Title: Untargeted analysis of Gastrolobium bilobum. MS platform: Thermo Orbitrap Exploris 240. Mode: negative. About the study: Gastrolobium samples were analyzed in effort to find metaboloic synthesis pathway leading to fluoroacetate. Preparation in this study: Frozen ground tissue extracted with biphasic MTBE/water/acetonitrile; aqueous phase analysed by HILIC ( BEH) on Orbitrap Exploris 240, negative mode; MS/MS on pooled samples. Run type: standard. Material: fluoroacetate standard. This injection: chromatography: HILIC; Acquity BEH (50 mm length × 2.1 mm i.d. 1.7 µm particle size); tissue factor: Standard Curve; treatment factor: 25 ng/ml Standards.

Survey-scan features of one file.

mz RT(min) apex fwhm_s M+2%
436.8786 2.05 3.9e4 20 -
343.8937 2.05 2.7e4 4 -
238.9317 2.06 8.6e4 18 -
223.7982 2.06 2.5e4 1 -
159.8694 2.07 2.4e4 2 -
349.8672 2.07 4.8e4 5 -
365.9121 2.07 3.5e4 5 -
184.9844 2.07 2.8e4 6 -
297.9246 2.07 3.6e4 5 -
485.8422 2.08 5.3e4 2 -
233.9298 2.08 3.7e4 6 -
339.9117 2.08 2.8e4 2 -
250.9648 2.08 2.5e4 2 -
232.9315 2.08 1.4e5 8 -
503.8815 2.08 1.1e5 10 -
475.8866 2.08 8.6e4 8 -
553.8291 2.08 5.8e4 4 -
100.9049 2.08 4.5e4 2 -
357.8780 2.08 4.2e4 4 -
451.8680 2.08 3.4e4 4 -
621.8163 2.08 2.7e4 2 -
435.8940 2.08 2.3e5 10 -
377.0855 2.08 5.1e4 1 -
384.8969 2.08 3.7e4 3 -
100.9050 2.08 3.3e4 2 -
455.1019 2.08 9.9e4 1 -
229.9372 2.08 6.6e4 9 -
404.1046 2.08 6.4e4 1 -
82.0285 2.08 3.6e4 4 -
341.1093 2.08 3.1e4 1 -
383.8805 2.09 4.5e4 2 -
160.0377 2.09 3.6e4 7 -
134.0346 2.09 3.1e4 2 -
182.9803 2.09 2.9e4 1 -
187.9418 2.09 1.3e5 12 -
417.8544 2.09 5.5e4 5 -
116.9286 2.09 5.3e4 7 -
236.7590 2.09 3.7e4 2 -
121.0394 2.09 3.5e4 2 -
88.0040 2.09 3.2e4 7 -
236.8306 2.09 3.0e4 3 -
407.8989 2.09 2.8e4 3 -
157.0118 2.09 3.0e4 2 -
233.9362 2.09 2.9e4 4 -
256.9207 2.09 2.3e4 3 -
98.9719 2.10 3.0e4 4 -
162.8390 2.10 2.6e4 2 -
122.0234 2.10 2.4e4 1 -
227.0534 2.10 4.1e4 3 -
404.8463 2.10 2.6e4 2 -
163.0249 2.10 2.3e4 2 -
227.0612 2.11 3.6e4 2 -
452.8494 2.11 3.3e4 2 -
404.8819 2.11 3.1e4 2 -
68.9957 2.11 7.5e4 2 -
91.0246 2.11 4.3e4 2 -
90.9942 2.11 3.9e4 4 -
144.8945 2.11 3.2e4 6 -
376.9038 2.11 3.0e4 10 -
159.8867 2.11 3.0e4 4 -
425.8650 2.11 2.7e4 2 -
316.8746 2.12 7.3e4 8 -
100.9049 2.12 5.1e4 2 -
510.8811 2.12 3.0e4 2 -
218.9636 2.12 7.2e4 3 -
271.1664 2.12 3.1e4 10 -
230.9984 2.12 3.7e4 10 -
182.9803 2.12 3.2e4 1 -
446.9827 2.13 3.5e4 1 -
410.9326 2.13 2.6e4 1 -
189.0130 2.13 2.4e4 1 -
175.0328 2.13 2.1e5 1 -
192.0229 2.13 1.8e5 1 -
107.0454 2.13 1.1e5 1 -
311.0078 2.13 9.3e4 1 -
68.9959 2.13 6.9e4 3 -
378.9955 2.13 5.4e4 1 -
172.0228 2.13 5.3e4 1 -
342.9452 2.13 4.3e4 1 -
88.0040 2.13 3.0e4 11 -
206.9701 2.13 3.0e4 1 -
243.0201 2.13 7.9e4 1 -
172.9579 2.13 6.8e4 15 -
144.9774 2.13 3.6e4 4 -
104.0353 2.13 2.8e4 1 -
93.0206 2.13 1.5e5 4 -
100.9335 2.13 2.8e4 2 -
132.8649 2.13 2.4e4 2 -
144.9235 2.14 2.8e4 6 -
402.8846 2.14 3.5e4 7 -
317.1118 2.14 2.5e4 1 -
182.9779 2.14 5.5e4 13 -
112.0153 2.14 3.0e4 1 -
231.9242 2.14 3.0e4 2 -
408.8229 2.14 2.7e4 1 -
227.0571 2.14 5.3e4 2 -
478.8517 2.14 4.1e4 13 -
210.8841 2.14 3.0e4 11 -
264.9345 2.15 6.5e4 7 -
68.9958 2.15 6.9e4 1 -
